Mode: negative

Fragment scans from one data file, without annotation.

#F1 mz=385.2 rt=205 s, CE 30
56.8:277 68.8:269 75.1:296 99.9:746 100.9:636 115.9:999 116.9:296 116.9:974 117.4:279 117.9:522 177.1:292 209.2:553 224.8:277 243.9:277 276.4:285 303.5:994 359.2:398 385.2:425

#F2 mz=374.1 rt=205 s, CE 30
99.9:999 107.8:262 115.9:429 116.9:355 118.9:620 121.9:279 135.9:523 147.9:262 190.3:298 190.5:262 209.2:372 299.0:277 303.5:442 303.5:270 303.5:496 303.5:351 338.2:296 374.1:923

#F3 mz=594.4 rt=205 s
594.4:999

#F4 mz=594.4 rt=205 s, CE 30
62.9:173 66.0:175 68.6:166 68.7:181 85.2:172 99.9:988 110.9:167 209.2:188 255.2:245 303.5:697 303.5:999 303.5:200 303.5:206 338.2:172 338.2:291 547.4:165 555.6:170 594.4:417

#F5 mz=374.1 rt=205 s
134.9:359 136.9:114 144.9:234 159.0:378 193.9:95 277.2:227 291.2:160 293.2:94 305.2:101 355.2:999 356.2:235 374.1:221

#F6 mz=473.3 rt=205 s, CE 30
66.0:350 82.5:350 85.2:361 101.8:339 113.7:317 140.8:337 170.5:335 184.4:330 215.4:309 218.9:324 225.0:315 228.0:359 303.5:466 314.6:315 324.3:354 386.9:322 473.3:685 473.3:999

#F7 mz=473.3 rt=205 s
134.9:207 144.9:132 159.0:249 193.9:67 255.2:71 277.2:166 291.2:124 305.2:67 355.2:999 356.2:234 374.1:141 384.2:623 385.2:170 459.3:99 473.3:96

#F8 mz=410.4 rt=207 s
410.4:999

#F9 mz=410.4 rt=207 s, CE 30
65.8:53 65.9:60 85.6:52 107.8:56 130.8:52 135.0:53 149.3:58 172.1:486 184.4:52 209.2:65 238.3:55 261.8:53 287.8:57 301.2:53 303.5:158 303.5:94 312.2:52 410.4:999

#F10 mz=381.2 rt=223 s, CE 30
65.5:166 71.3:152 73.5:168 99.9:702 107.8:165 115.9:330 116.9:999 209.2:180 209.2:242 209.2:161 260.2:152 272.4:154 303.5:373 303.5:742 303.5:526 303.5:256 303.5:274 381.2:651

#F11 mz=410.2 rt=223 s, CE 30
59.0:203 73.4:196 80.5:192 95.5:203 99.9:679 103.4:205 107.8:194 115.9:552 116.9:953 163.3:239 281.2:272 303.5:188 303.5:204 303.5:999 303.5:223 303.5:245 384.2:372 410.2:249

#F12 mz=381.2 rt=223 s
134.9:686 144.9:999 159.0:884 277.2:316 291.2:266 381.2:653

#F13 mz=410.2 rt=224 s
134.9:621 144.9:741 159.0:999 173.9:389 183.0:301 277.2:474 291.2:372 381.2:618 410.2:924

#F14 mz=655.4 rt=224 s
655.4:999

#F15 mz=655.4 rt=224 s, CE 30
59.0:999 70.8:89 76.4:63 85.2:69 87.0:108 205.2:114 209.2:79 277.2:551 303.5:190 303.5:199 303.5:227 303.5:215 303.5:162 347.2:159 437.3:151 464.8:69 471.6:64 655.4:395

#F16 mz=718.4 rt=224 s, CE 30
52.7:70 62.0:999 63.2:84 68.4:75 71.1:70 95.5:88 97.7:69 99.1:82 123.6:71 127.3:74 176.9:72 197.2:93 303.5:459 336.2:70 549.9:89 560.6:74 579.6:78 639.4:81

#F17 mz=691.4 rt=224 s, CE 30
50.8:999 50.8:826 56.6:988 68.6:770 71.4:800 125.2:786 130.8:834 164.2:733 170.2:736 205.4:845 223.0:966 341.8:930 395.7:965 402.9:873 428.8:827 444.8:851 615.9:981

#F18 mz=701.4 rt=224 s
701.4:999

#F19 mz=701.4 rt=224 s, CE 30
54.8:203 61.0:247 65.9:231 65.9:219 71.4:219 76.4:243 101.1:206 122.6:217 148.8:211 201.3:253 256.0:224 303.5:342 303.5:832 303.5:274 303.5:999 303.5:407 334.0:201 423.6:208

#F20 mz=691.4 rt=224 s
134.9:241 144.9:268 159.0:357 173.9:155 277.2:183 381.2:209 410.2:353 511.3:322 512.3:129 655.4:999 656.4:431 691.4:213

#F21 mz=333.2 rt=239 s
134.9:999 136.9:324 144.9:957 159.0:805 173.9:510 277.2:384 333.2:591

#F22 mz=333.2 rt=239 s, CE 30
59.9:125 62.1:146 62.7:143 63.9:204 66.9:149 83.0:132 85.2:141 116.3:140 140.2:144 186.4:137 224.4:126 241.9:133 242.3:152 250.8:157 260.8:187 275.2:867 303.5:292 333.2:999

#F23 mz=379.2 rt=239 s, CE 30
51.2:510 59.4:535 63.9:538 64.0:504 66.5:483 69.5:516 78.0:592 85.2:490 95.5:522 125.8:505 168.6:531 199.6:646 202.0:525 242.9:532 275.2:547 303.5:999 333.2:567 367.7:497

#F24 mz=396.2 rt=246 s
134.9:700 144.9:832 159.0:999 173.9:453 183.0:363 277.2:393 396.2:760

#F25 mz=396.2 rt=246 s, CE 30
62.5:134 65.4:129 67.7:126 71.3:141 95.5:138 96.6:133 163.2:147 286.7:137 303.5:189 303.5:715 303.5:148 303.5:226 303.5:161 303.5:165 351.2:161 377.2:126 384.5:129 396.2:999

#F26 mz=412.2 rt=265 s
412.2:999

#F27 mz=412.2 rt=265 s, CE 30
99.9:999 115.9:561 116.9:964 140.8:119 162.5:95 206.9:97 209.2:144 254.2:94 283.3:199 303.5:213 303.5:310 303.5:218 303.5:175 303.5:100 318.5:97 386.2:271 412.2:174 412.2:176

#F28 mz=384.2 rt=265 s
381.2:211 384.2:999

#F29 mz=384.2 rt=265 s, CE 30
52.0:129 62.7:125 66.4:126 99.9:640 100.9:276 115.9:434 116.9:187 116.9:999 117.9:383 176.2:141 185.5:128 230.4:135 280.7:128 303.5:190 303.5:152 310.4:126 347.6:137 384.2:965

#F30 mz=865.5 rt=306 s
865.5:999
